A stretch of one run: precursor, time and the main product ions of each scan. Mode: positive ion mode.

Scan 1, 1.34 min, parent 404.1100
strong (>30%): 133.068 80.948
medium (5-30%): 358.793 341.085 323.075 290.059 272.049 230.881 178.126 115.058 82.945
weak (<5%): 340.783 325.071 248.890 243.014 227.035 225.004 212.871 155.050

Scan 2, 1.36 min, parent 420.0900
strong (>30%): 339.053 243.013 225.003 82.945 80.948
medium (5-30%): 357.063 288.026 270.061 252.050 133.068 115.057
weak (<5%): 362.949 306.035 283.729 283.692 280.103 243.037 206.992 178.127

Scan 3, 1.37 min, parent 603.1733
strong (>30%): 357.063 339.053 243.013 225.002
medium (5-30%): 340.056 115.058 80.948
weak (<5%): 358.067 206.992 82.945

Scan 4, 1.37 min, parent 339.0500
strong (>30%): 243.013 225.002 115.058
medium (5-30%): 339.052 223.038 206.991 184.170 82.945 81.070 80.948 74.931
weak (<5%): 244.015

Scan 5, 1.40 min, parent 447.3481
strong (>30%): 315.093 219.055 201.043 80.948 74.097
medium (5-30%): 353.088 333.105 316.098 183.033 82.945
weak (<5%): 240.909 155.048 133.068

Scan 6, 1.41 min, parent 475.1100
strong (>30%): 361.057 343.046 342.053 341.050 247.005 245.010 228.995 226.999 115.058 80.948
medium (5-30%): 360.064 359.060 246.013 243.013 228.002 225.002 208.989 117.053 82.945
weak (<5%): 339.056 244.017 116.061

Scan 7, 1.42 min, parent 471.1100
strong (>30%): 357.069 339.051 243.013 225.003 115.058
medium (5-30%): 356.085 355.083 345.081 344.086 343.083 340.056 338.074 337.072 327.069 326.075 325.072 231.028 229.033 206.991 82.945 80.948
weak (<5%): 127.058

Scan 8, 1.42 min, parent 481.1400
strong (>30%): 367.084 355.084 349.079 337.072 235.031 80.948
medium (5-30%): 368.086 366.089 356.087 354.089 353.086 350.089 336.077 335.075 253.042 241.032 229.033 217.021 127.058 115.058 84.960 82.945

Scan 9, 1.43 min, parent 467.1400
strong (>30%): 353.086 341.086 335.075 323.075
medium (5-30%): 354.089 336.077 239.036 227.036 209.025 127.058 115.058 80.947
weak (<5%): 376.104 342.088 324.078 221.025

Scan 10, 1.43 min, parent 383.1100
strong (>30%): 341.086 323.075 227.036 115.058 80.948
medium (5-30%): 343.084 342.089 325.074 324.076 269.057 251.091 251.047 233.081 209.025 96.922 82.945
weak (<5%): 360.792 229.033 228.036 81.070

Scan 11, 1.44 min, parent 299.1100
strong (>30%): 271.052 167.050 155.050 56.965
medium (5-30%): 294.067 276.058 259.052 253.041 241.043 235.032 189.080 133.068 84.960 82.945 80.948 74.976
weak (<5%): 289.064 258.068 102.970 100.076 97.991 92.986

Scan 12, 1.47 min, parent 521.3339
strong (>30%): 485.359 184.170 102.092
medium (5-30%): 486.363 385.270 302.195 82.945 80.948
weak (<5%): 308.761 202.108 128.107 123.117 116.846 84.081

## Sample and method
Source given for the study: environmental samples
MS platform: Q Exactive
Preparation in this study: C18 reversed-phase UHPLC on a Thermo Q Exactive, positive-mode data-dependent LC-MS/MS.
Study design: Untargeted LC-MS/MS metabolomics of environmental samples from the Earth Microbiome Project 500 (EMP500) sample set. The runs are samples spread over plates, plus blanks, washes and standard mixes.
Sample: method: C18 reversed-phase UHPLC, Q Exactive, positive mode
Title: EMP 500 Metabolomics
Keywords: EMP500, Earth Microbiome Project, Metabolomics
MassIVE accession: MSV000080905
